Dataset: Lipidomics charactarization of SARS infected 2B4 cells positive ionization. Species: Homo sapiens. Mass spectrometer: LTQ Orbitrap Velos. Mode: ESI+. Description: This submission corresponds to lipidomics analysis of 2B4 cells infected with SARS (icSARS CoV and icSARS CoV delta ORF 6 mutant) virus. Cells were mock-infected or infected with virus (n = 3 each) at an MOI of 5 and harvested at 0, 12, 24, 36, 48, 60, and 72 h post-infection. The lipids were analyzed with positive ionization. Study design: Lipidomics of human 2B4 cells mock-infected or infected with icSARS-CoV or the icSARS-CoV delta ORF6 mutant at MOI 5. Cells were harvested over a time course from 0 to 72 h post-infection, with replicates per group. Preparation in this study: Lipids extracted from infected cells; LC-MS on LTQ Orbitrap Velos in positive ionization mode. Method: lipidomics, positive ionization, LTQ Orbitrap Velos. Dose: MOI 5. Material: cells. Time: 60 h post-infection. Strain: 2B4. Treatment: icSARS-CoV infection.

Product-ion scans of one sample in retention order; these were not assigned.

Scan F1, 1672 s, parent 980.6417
Big peaks, 30-100%: [897.6200 859.5172 841.6318 803.4223 785.5239]
Mid-size peaks, 5-30%: [962.7076 931.6082 915.7253 915.0524 747.4863 729.4493 720.5979 691.3836 639.4297 637.4493 635.3132 259.0517]
Small peaks, 0-5%: [969.4584 963.5215 932.7411 916.7015 898.5127 875.6553 804.1723 786.4285 583.4496 581.4328 541.3030]

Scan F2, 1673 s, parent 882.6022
Big peaks, 30-100%: [864.5846 627.5449 622.5463 572.4777]
Mid-size peaks, 5-30%: [865.6013 847.6151 846.6457 836.5048 823.5968 822.6191 795.6690 697.7471 623.4980 621.5344 578.4430 524.4384 283.0167 184.0491]
Small peaks, 0-5%: [683.6605 651.5369 628.4255 618.4572 614.5093 607.5712 600.6955 554.4475 508.4969 472.7062]

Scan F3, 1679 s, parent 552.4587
Big peaks, 30-100%: [552.4666 535.4947 534.4758 298.3090]
Mid-size peaks, 5-30%: [342.2173]
Small peaks, 0-5%: [496.2801 316.2903 281.1405 270.2540 195.0894]

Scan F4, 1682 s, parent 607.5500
Big peaks, 30-100%: [607.5499 266.2028 265.2276]
Mid-size peaks, 5-30%: [533.5400 532.5274 322.2495 321.2462 268.2292 267.2155 248.2117 247.2004]
Small peaks, 0-5%: [589.4844 551.4026 550.6775 323.2534 294.2505 293.2339 269.2160 250.2054 249.1968 184.0111 165.0880 163.1008 152.0699 151.0887 149.0830 137.0754 135.0399]

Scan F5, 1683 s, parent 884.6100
Big peaks, 30-100%: [866.5844]
Mid-size peaks, 5-30%: [867.6293 848.5774 699.4701 671.5566 629.6495 628.5343 625.5543 624.5652 510.3505 508.4352 282.9742 184.0055]
Small peaks, 0-5%: [855.7881 849.5831 838.6205 824.6251 769.5301 688.5975 660.6360 650.4948 644.0481 627.6756 616.3850 605.5400 603.5717 574.4219 573.4191]

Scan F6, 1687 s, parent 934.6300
Big peaks, 30-100%: [749.3533]
Mid-size peaks, 5-30%: [899.6196 861.5054 843.5143 805.3873 787.5059 731.4007 693.3160 637.2733 527.3202]
Small peaks, 0-5%: [916.6357 675.4271 674.7579 639.4395]

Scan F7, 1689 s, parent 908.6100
Big peaks, 30-100%: [890.5752 879.6857 648.5188]
Mid-size peaks, 5-30%: [891.9892 878.4107 873.6346 872.8142 862.6647 836.6470 825.1131 777.6697 767.7490 723.5869 712.6470 674.5242 653.6894 650.5530 647.6603 626.6137 539.6286 409.7681 313.1697 283.0741]
Small peaks, 0-5%: [636.5893 604.4376 559.4463 533.6040 183.9748]

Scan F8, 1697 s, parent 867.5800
Big peaks, 30-100%: [849.6140 656.5872]
Mid-size peaks, 5-30%: [850.6046 831.6765 769.6003 729.4971 682.7267 655.7708 607.6506 606.6005 184.0848]
Small peaks, 0-5%: [835.5490 823.7494 811.7120 808.5707 768.5348 728.5754 726.6208 689.4614 681.6560 654.5867 627.4775 612.6783 585.5441 582.5327 409.2407 385.2887 341.2834]

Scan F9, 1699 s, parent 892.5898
Big peaks, 30-100%: [819.4501 763.3945 745.4620 707.3294 557.2176 501.1936]
Mid-size peaks, 5-30%: [875.5420 874.6238 857.5797 801.5232 689.3948 651.2641 633.1954 539.2556 483.1987]
Small peaks, 0-5%: [863.6841 820.4283 762.0501 708.0759 637.4872 595.2947 323.1360 267.1474]

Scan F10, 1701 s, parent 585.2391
Big peaks, 30-100%: [568.1389]
Mid-size peaks, 5-30%: [339.9770 211.1474]
Small peaks, 0-5%: [568.7504]

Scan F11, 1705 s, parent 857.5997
Big peaks, 30-100%: [840.6776 839.6251 801.5078 184.0008]
Mid-size peaks, 5-30%: [838.6525 822.7329 821.6733 811.6172 802.4808 798.5923 797.4525 771.5576 759.4776 745.4887 717.5883 716.6752 673.6010 672.7335 639.4698 605.6576 597.5527 283.0343 259.1823]
Small peaks, 0-5%: [799.6062 770.6194 661.6132 651.5726 466.2969]

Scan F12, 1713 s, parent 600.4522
Big peaks, 30-100%: [544.3708 314.2482 313.2524]
Mid-size peaks, 5-30%: [583.4296 582.3812 543.4363 312.3634 270.1824 269.2433]
Small peaks, 0-5%: [554.4576 541.3784 499.4204 488.2926 487.4061 387.3079 311.3086 288.3578 263.1937 243.1981 203.2327]

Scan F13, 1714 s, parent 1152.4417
Big peaks, 30-100%: [1134.8524 1109.4052 1096.7462 767.5651]
Mid-size peaks, 5-30%: [1136.2029 1134.1454 1116.7916 1105.9020 1095.7736 1094.1995 1091.4578 1066.6599 1045.7303 1034.5631 1018.7487 969.6788 962.8068 751.7780 737.3320 660.4108 654.7089 620.5106 607.8110 606.8229 605.6547 441.2805 314.3263 309.2647]

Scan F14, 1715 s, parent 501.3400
Big peaks, 30-100%: [445.2680 444.3138]
Mid-size peaks, 5-30%: [443.3388]
Small peaks, 0-5%: [445.9237]

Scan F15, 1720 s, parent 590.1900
Big peaks, 30-100%: [573.3790]
Mid-size peaks, 5-30%: [572.4225 571.5257 530.4169 449.4131]
Small peaks, 0-5%: [534.4079 533.5266 531.3668 447.3437 442.2311 307.2836 291.2320 265.2303 251.1741]

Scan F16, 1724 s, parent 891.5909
Big peaks, 30-100%: [873.6669 706.6050 631.6535]
Mid-size peaks, 5-30%: [891.6037 874.5869 705.6685]
Small peaks, 0-5%: [879.9187 863.4659 862.5729 856.6432 855.7613 845.6019 837.4897 835.6110 630.5723 629.6288 609.6429 607.4479 583.4344 539.3319]

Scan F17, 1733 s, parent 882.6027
Big peaks, 30-100%: [864.5173 622.4918 572.4919]
Mid-size peaks, 5-30%: [867.7132 865.5276 854.6500 852.5887 847.6597 846.5164 836.6487 792.6005 782.6746 767.4283 742.7008 724.5823 719.6083 702.5911 648.4000 627.6337 605.7283 582.4294 570.4316 554.4333 544.4085 463.4262 444.4445 283.0835 184.0700]

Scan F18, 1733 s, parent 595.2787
Big peaks, 30-100%: [578.2568 321.9989]
Mid-size peaks, 5-30%: [577.6232 239.1929]
Small peaks, 0-5%: [576.6097 539.3375]

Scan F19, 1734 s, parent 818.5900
Big peaks, 30-100%: [800.6053 784.6281 633.5980]
Mid-size peaks, 5-30%: [801.2890 632.6376 184.0346]
Small peaks, 0-5%: [782.6062 676.4684 631.6248]

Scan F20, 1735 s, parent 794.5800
Big peaks, 30-100%: [776.5861]
Mid-size peaks, 5-30%: [760.5739 653.6331 609.5644 608.5575 607.5509 523.4619 183.9898]
Small peaks, 0-5%: [777.7203 758.5856 652.4753 606.7424 549.5024 521.5264 185.0683]

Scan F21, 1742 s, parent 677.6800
Big peaks, 30-100%: [340.2511 339.3217 338.3223]
Mid-size peaks, 5-30%: [621.3489 321.2742 185.0166 184.0159]
Small peaks, 0-5%: [660.4966 659.4496 552.1827 340.9076 323.2547 322.2783 303.3195]

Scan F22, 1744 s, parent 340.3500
Big peaks, 30-100%: [322.3152 304.3133]
Mid-size peaks, 5-30%: [323.2804]
Small peaks, 0-5%: [305.2945 283.2701 269.2666 255.2493 241.2441 227.2141 213.1870]

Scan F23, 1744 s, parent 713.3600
Big peaks, 30-100%: [696.3690]
Mid-size peaks, 5-30%: [695.7407 657.4172 650.2777 579.4915]
Small peaks, 0-5%: [694.7374 683.4932 678.4385 578.5269 577.6205 339.2633 337.3022 184.0152]

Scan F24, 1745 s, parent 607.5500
Big peaks, 30-100%: [268.2253 267.2019 266.1961 265.2076]
Mid-size peaks, 5-30%: [589.4748 551.3730 550.6161 533.5085 532.5215 323.2685 322.2421 321.2529 269.2059 250.2076 249.2003 248.1949 247.1900 165.0973 151.0840 149.0455 137.0520 135.0152]
Small peaks, 0-5%: [324.2547 184.0068 163.0853 153.0864 152.0856 136.0685]

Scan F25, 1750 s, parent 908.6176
Big peaks, 30-100%: [891.7409 890.7140 648.5771 283.1466]
Mid-size peaks, 5-30%: [899.7529 880.7241 874.3204 872.5615 864.7571 849.5410 848.5866 822.4544 817.5104 723.5107 652.7636 651.3210 650.5975 649.6682 647.5345 626.5971 624.6007 570.2494 552.2950 522.4564 364.3727 284.3329 227.1462 184.0343]

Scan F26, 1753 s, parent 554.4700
Big peaks, 30-100%: [536.4793]
Mid-size peaks, 5-30%: [537.4461 535.5640 498.3573 413.2776 300.2993 299.2695 298.2671]
Small peaks, 0-5%: [534.5134 344.2399 283.2176 282.1905]

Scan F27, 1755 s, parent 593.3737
Big peaks, 30-100%: [575.3652 547.5017 537.3504]
Mid-size peaks, 5-30%: [585.0746 576.4453 557.5071 536.4122 519.4219 518.6285 481.3209 459.3592 387.1517 362.3098 298.2791 267.2267 266.2817 253.2196 183.9706]
Small peaks, 0-5%: [584.1340 533.5032 452.4442 333.3849 305.2779 299.3463 265.2149 254.2659 251.2463 151.1580]

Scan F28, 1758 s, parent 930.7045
Big peaks, 30-100%: [912.6945]
Mid-size peaks, 5-30%: [917.9308 913.7919 895.8281 894.6770 886.6059 874.6434 870.6453 858.4679 794.5283 745.5983 670.6093 659.3743 638.4858 637.6348 621.5233 538.6010 299.0594 286.8741 259.2809]
Small peaks, 0-5%: [842.0335 839.8580 815.6923 677.3248 675.6390 631.6737 608.5043 522.4998]

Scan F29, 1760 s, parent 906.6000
Big peaks, 30-100%: [888.6048 721.6039 646.5206]
Mid-size peaks, 5-30%: [889.7590 879.2731 877.7524 870.5475 847.7808 776.6523 772.6383 707.6965 687.4229 686.6548 654.6683 652.5875 650.3769 645.4884 640.4456 635.6135 623.4850 621.6238 605.7789 569.1062 568.4091 553.5117 314.3220 284.0268 184.2249]

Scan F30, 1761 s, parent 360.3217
Big peaks, 30-100%: [342.2776 304.1114 290.2371 289.1936 262.1912]
Mid-size peaks, 5-30%: [343.2601 332.2955 305.0821 303.2701 298.3084 276.2531 275.2565 274.2268 272.2604 271.3008 264.2406 263.2675 261.1888 248.2298 247.2007 245.2779 234.1839 233.1951 220.1393 219.2039 204.1842 177.1441 164.1636]

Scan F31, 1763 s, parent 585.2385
Big peaks, 30-100%: [568.1835]
Mid-size peaks, 5-30%: [340.0042 211.1630]
Small peaks, 0-5%: [566.6984 529.3455]

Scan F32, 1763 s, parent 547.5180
Big peaks, 30-100%: [530.4969 227.1754 210.1132]
Small peaks, 0-5%: [531.1984 529.4995 513.4516 512.4904]

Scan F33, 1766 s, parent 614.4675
Big peaks, 30-100%: [597.3371 596.2375 558.3365 327.2510]
Mid-size peaks, 5-30%: [598.0277 579.3970 578.4751 557.4237 556.4771 555.4930 527.3404 513.3340 502.2193 481.2357 358.1779 328.3378 311.2576 309.3082 307.3681 298.2243 287.3282 271.2098 270.2365 269.1807 203.1551]
Small peaks, 0-5%: [568.3243 415.1590 312.3279]

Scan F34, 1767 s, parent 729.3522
Big peaks, 30-100%: [339.9462]
Mid-size peaks, 5-30%: [694.3346 678.3016 650.2806 636.2620 293.1981 279.1926]
Small peaks, 0-5%: [711.5397 622.2558 594.2393 580.2012 566.1371 552.1465 538.1240 524.1169 510.1048 496.0712 482.1577 337.2851 319.2469 277.1920 275.2258 265.1756 261.2690 227.1086 183.9864]

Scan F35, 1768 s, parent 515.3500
Big peaks, 30-100%: [459.2026 458.2881]
Mid-size peaks, 5-30%: [457.3708]
Small peaks, 0-5%: [459.8615]

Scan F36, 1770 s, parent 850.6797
Big peaks, 30-100%: [832.5834 513.3429]
Mid-size peaks, 5-30%: [833.5616 665.5438 651.5194 577.5516 551.5626 547.4868 457.2545 183.9792]
Small peaks, 0-5%: [816.6756 814.5447 792.7092 763.4596 752.5590 637.6097 579.5559]

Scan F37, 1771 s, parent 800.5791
Big peaks, 30-100%: [782.5735 183.9995]
Mid-size peaks, 5-30%: [783.5059 766.5528 764.5627 615.5512 580.4042 482.3159 464.3463 287.2577 286.2516]
Small peaks, 0-5%: [781.5933 720.4326 659.5429 628.5505 620.4272 606.5588 605.6759 594.3915 514.3552 409.2416 392.2850 288.2649 269.2531 268.3091 194.9115]

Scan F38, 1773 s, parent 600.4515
Big peaks, 30-100%: [314.2521 313.2446]
Mid-size peaks, 5-30%: [583.3286 582.4041 544.3837 513.3575 270.2397 269.2755 203.2039]
Small peaks, 0-5%: [591.8567 581.5137 565.4694 564.3921 554.5481 543.3256 526.4114 518.6010 459.3980 390.3076 384.2604 364.3282 342.2323 341.2809 340.3626 316.3820 311.3472]

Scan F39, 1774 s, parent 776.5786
Big peaks, 30-100%: [758.5654 591.5156 184.0016]
Mid-size peaks, 5-30%: [577.5110]
Small peaks, 0-5%: [759.6619 742.5833 592.2331 419.3401 184.9688]

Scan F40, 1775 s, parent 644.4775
Big peaks, 30-100%: [626.4708 132.0484]
Mid-size peaks, 5-30%: [627.3813 625.5983 609.4287 588.5136 585.3925 360.2762 359.2272 356.3221 355.2895 342.2811 341.2773 303.2396 285.1722 267.2981 191.1571 184.1122]
Small peaks, 0-5%: [635.9829 589.3726 587.6155 584.3932 390.2373 339.2851 323.3414 286.2563 189.0481 145.1514]

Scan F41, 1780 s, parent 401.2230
Big peaks, 30-100%: [345.1500]
Mid-size peaks, 5-30%: [383.3171 299.2794 298.2901 129.0413]
Small peaks, 0-5%: [289.0657]

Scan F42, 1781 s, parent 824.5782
Big peaks, 30-100%: [806.6147 639.6069 184.0069]
Mid-size peaks, 5-30%: [788.5869 644.4396 625.5593 611.5580 606.4527 551.5212 544.3325]
Small peaks, 0-5%: [807.6254 805.7333 790.6765 683.6212 604.4258 537.4973]

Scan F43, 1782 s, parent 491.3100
Big peaks, 30-100%: [491.3149 474.4259 435.2267 210.1233]
Mid-size peaks, 5-30%: [473.3734 434.2349 227.1726]
Small peaks, 0-5%: [475.0434 472.4457 455.3607 433.2274 421.3741 417.1586 379.1329 233.0833 210.9038]

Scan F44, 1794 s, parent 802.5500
Big peaks, 30-100%: [785.5186 784.6192 617.5651 220.1014 219.1086 184.0124]
Mid-size peaks, 5-30%: [783.5937 729.2616 621.4519 603.5585 581.4157]
Small peaks, 0-5%: [768.6806 766.5602 765.5739 661.6041 660.5795 622.4331 620.4858 616.7408 582.4015 580.4047 561.2265 550.3669 203.0792 184.9668]

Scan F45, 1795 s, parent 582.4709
Big peaks, 30-100%: [564.5007 373.3272 372.3192 316.3181 298.3171]
Mid-size peaks, 5-30%: [565.4352 526.3037 456.3568]
Small peaks, 0-5%: [467.2293 374.3102 354.3130 342.3027 317.2541 311.2534 299.2752]

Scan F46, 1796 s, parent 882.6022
Big peaks, 30-100%: [864.5743 622.5084]
Mid-size peaks, 5-30%: [865.5344 846.5367 824.6892 822.4398 795.5435 683.6971 627.5834 623.6062 621.6732 544.4237 282.9702 183.9997]
Small peaks, 0-5%: [847.5580 838.5760 836.6294 784.4538 781.6063 741.6533 724.5233 697.6893 669.5286 600.6627 577.6092 572.4784 522.3984 284.0233]

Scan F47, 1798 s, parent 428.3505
Big peaks, 30-100%: [411.2933 410.3367 382.3065 372.2185 355.2319 340.9847 311.2533 309.2124 288.2474]
Mid-size peaks, 5-30%: [400.3178 396.2287 393.3928 373.1304 371.2966 358.1866 344.2444 339.4055 318.8893 316.2814 299.1769 298.2141 285.1381 270.2652 243.1714 209.0053 184.1351 165.1540 123.0422]

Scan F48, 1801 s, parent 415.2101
Big peaks, 30-100%: [270.2784 171.1376 119.0853]
Mid-size peaks, 5-30%: [271.2818 172.1409]

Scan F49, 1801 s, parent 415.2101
Big peaks, 30-100%: [270.2462 119.0470]
Mid-size peaks, 5-30%: [397.2729 295.0897 277.0713 271.2303 171.1052 133.0122 126.9725]
Small peaks, 0-5%: [279.0972 247.0515 172.0831 151.0204 91.0398]

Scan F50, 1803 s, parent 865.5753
Big peaks, 30-100%: [847.5844 680.5983]
Mid-size peaks, 5-30%: [848.5336 830.6049 821.6120 679.5950 654.6345 652.6526 605.6598 491.5099 184.0590]
Small peaks, 0-5%: [831.7312 829.6034 819.6588 806.6272 805.6155 778.5760 764.3737 583.3854 509.3605 473.4627]

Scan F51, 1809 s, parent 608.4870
Big peaks, 30-100%: [298.2643]
Mid-size peaks, 5-30%: [590.4887 337.1695 299.2676]
Small peaks, 0-5%: [591.4592 552.1880 267.2359 266.2985 265.1949]
